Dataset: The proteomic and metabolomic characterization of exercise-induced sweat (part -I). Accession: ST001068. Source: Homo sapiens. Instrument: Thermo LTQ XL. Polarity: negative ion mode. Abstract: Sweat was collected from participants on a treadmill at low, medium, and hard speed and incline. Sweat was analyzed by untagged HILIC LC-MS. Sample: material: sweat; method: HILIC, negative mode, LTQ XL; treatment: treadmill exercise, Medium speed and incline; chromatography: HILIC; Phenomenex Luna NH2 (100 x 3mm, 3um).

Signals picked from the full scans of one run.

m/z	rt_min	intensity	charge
186.812	0.05	2.7e4	-
257.071	0.13	4.1e4	-
128.960	0.14	3.3e4	-
186.808	0.20	3.3e4	-
128.960	0.24	3.7e4	-
186.810	0.30	3.3e4	-
128.960	0.34	3.1e4	-
129.056	0.35	1.9e4	-
257.070	0.36	4.1e4	-
128.960	0.38	3.0e4	-
186.809	0.42	3.3e4	-
186.812	0.46	3.1e4	-
188.987	0.55	4.2e4	-
309.176	0.55	4.6e4	-
257.071	0.55	3.4e4	-
279.163	0.56	3.0e4	-
265.148	0.56	3.6e5	1
187.042	0.57	1.4e6	1
186.046	0.57	3.7e5	-
128.960	0.57	3.3e4	-
325.185	0.60	1.1e5	-
311.169	0.61	1.7e5	-
297.153	0.61	7.9e4	-
391.234	0.62	8.8e4	-
307.159	0.62	2.5e5	-
257.070	0.62	2.9e4	-
363.202	0.63	5.4e4	-
335.171	0.63	5.0e4	-
158.992	0.64	4.4e4	-
112.986	0.64	8.6e5	-
179.058	0.66	4.0e4	-
132.869	0.66	6.0e4	-
134.866	0.66	4.5e4	-
128.960	0.66	3.1e4	-
146.966	0.69	1.6e5	-
188.046	0.71	2.7e4	-
257.071	0.73	2.4e4	-
186.793	0.77	2.7e4	-
137.036	0.79	3.8e5	-
272.944	0.80	3.8e4	-
216.963	0.80	2.6e4	-
218.961	0.80	2.5e4	-
128.960	0.82	2.3e4	-
188.046	0.85	4.5e4	-
126.923	0.85	3.4e5	-
124.925	0.85	3.2e5	-
191.020	0.86	3.9e4	-
131.035	0.87	1.5e5	-
157.015	0.87	8.3e4	-
113.025	0.87	5.7e4	-
247.042	0.87	3.5e4	-
106.041	0.88	2.8e5	-
256.192	0.88	9.8e4	-
103.004	0.88	4.0e4	-
117.056	0.88	3.0e5	-
193.054	0.88	4.8e4	-
163.062	0.89	4.7e4	-
257.070	0.89	9.3e4	-
135.031	0.89	5.4e4	-
186.813	0.90	3.6e4	-
128.960	0.90	3.4e4	-
129.056	0.90	1.4e5	-
115.041	0.91	2.6e5	-
199.038	0.92	1.1e5	-
209.067	0.92	1.8e5	-
171.067	0.92	4.9e4	-
117.020	0.93	3.0e6	1
100.961	0.93	6.9e4	-
201.036	0.94	3.3e4	-
188.045	0.94	4.5e4	-
103.040	1.01	3.0e4	-
128.960	1.05	3.0e4	-
129.056	1.05	2.5e4	-
103.041	1.05	2.2e4	-
257.071	1.05	4.0e4	-
186.813	1.06	2.9e4	-
124.992	1.11	1.2e5	-
205.023	1.11	4.2e4	-
137.036	1.12	6.1e6	1
183.042	1.12	6.5e5	1
187.042	1.15	1.6e6	1
173.013	1.15	3.6e5	-
186.046	1.15	3.3e5	-
175.010	1.15	1.1e5	-
188.093	1.15	4.6e4	-
221.013	1.16	1.2e5	-
247.041	1.16	7.9e4	-
227.068	1.17	2.3e5	-
199.805	1.17	8.7e4	-
197.809	1.20	1.6e5	-
180.060	1.20	1.8e5	-
135.030	1.21	9.4e6	1
179.057	1.21	2.5e6	-
188.045	1.21	1.2e5	-
144.971	1.27	5.4e4	-
126.999	1.28	7.1e5	-
125.002	1.29	2.0e6	1
173.013	1.29	7.9e4	-
133.015	1.30	5.1e4	-
126.005	1.35	4.7e4	-
179.056	1.39	3.5e4	-
215.033	1.40	2.1e5	-
197.974	1.40	3.4e4	-
217.030	1.41	6.7e4	-
409.986	1.42	4.2e4	-
354.986	1.42	3.5e4	-
116.005	1.43	2.8e4	-
195.977	1.44	8.2e4	-
108.920	1.45	5.8e4	-
140.976	1.46	4.0e5	-
126.005	1.46	2.7e4	-
186.821	1.48	3.6e4	-
126.981	1.48	8.1e4	-
356.984	1.49	4.2e4	-
127.944	1.50	3.7e4	-
407.985	1.50	3.2e4	-
142.973	1.51	3.9e5	-
123.950	1.51	1.1e5	-
144.970	1.51	1.1e5	-
125.947	1.51	1.0e5	-
303.981	1.51	3.6e4	-
197.974	1.51	2.9e4	-
193.979	1.51	5.5e4	-
164.012	1.51	9.3e4	-
106.923	1.51	4.7e4	-
301.983	1.52	5.7e4	-
215.033	1.52	4.9e4	-
354.986	1.52	4.0e4	-
117.020	1.53	6.5e4	-
132.030	1.54	5.4e4	-
133.015	1.54	7.1e5	-
128.036	1.54	3.7e5	-
102.957	1.55	3.4e4	-
247.041	1.57	4.8e4	-
186.806	1.59	2.9e4	-
187.042	1.60	1.4e5	-
100.961	1.60	3.1e4	-
102.957	1.61	2.8e4	-
135.030	1.63	2.9e5	-
263.081	1.64	1.2e5	-
227.104	1.65	2.0e5	-
186.808	1.67	3.5e4	-
128.960	1.71	2.4e4	-
247.041	1.71	3.8e4	-
175.025	1.76	1.1e5	-
247.043	1.77	3.0e4	-
257.068	1.77	2.6e4	-
247.041	1.81	4.4e4	-
257.070	1.88	2.2e4	-
187.043	1.88	2.5e4	-
128.036	1.91	4.1e4	-
128.960	1.91	3.4e4	-
187.043	1.92	3.0e4	-
186.804	1.93	3.1e4	-
128.036	1.98	2.8e4	-
187.042	1.98	2.3e4	-
186.805	2.00	3.1e4	-
186.792	2.04	2.7e4	-
145.015	2.05	9.4e4	-
128.960	2.09	2.3e4	-
186.810	2.09	3.0e4	-
247.041	2.11	3.0e4	-
186.820	2.18	3.6e4	-
247.043	2.19	3.8e4	-
257.071	2.24	2.5e4	-
124.008	2.26	8.9e4	-
128.960	2.28	3.8e4	-
186.806	2.33	3.1e4	-
186.825	2.33	2.4e4	-
146.046	2.43	1.5e5	-
137.036	2.46	4.8e4	-
257.069	2.48	3.7e4	-
128.960	2.48	2.9e4	-
186.801	2.53	3.4e4	-
128.035	2.59	2.1e4	-
167.021	2.60	9.4e4	-
137.036	2.61	4.1e4	-
257.071	2.61	3.8e4	-
186.793	2.63	2.5e4	-
186.786	2.70	2.2e4	-
257.070	2.74	3.3e4	-
137.036	2.80	3.8e4	-
249.038	2.81	4.5e4	-
257.070	2.83	7.0e4	-
193.054	2.83	3.8e4	-
247.041	2.86	1.0e5	-
137.036	2.87	4.7e4	-
340.107	2.88	6.7e4	-
257.079	2.94	4.9e5	1
279.060	2.94	7.5e4	-
130.040	2.94	6.9e4	-
174.041	2.94	4.1e5	-
137.036	2.95	6.1e4	-
133.015	2.95	3.0e4	-
128.036	2.96	1.3e7	1
134.050	2.96	5.6e4	-
100.961	2.96	4.9e4	-
196.023	2.98	5.9e4	-
186.818	2.99	3.1e4	-
164.013	3.01	1.1e5	-
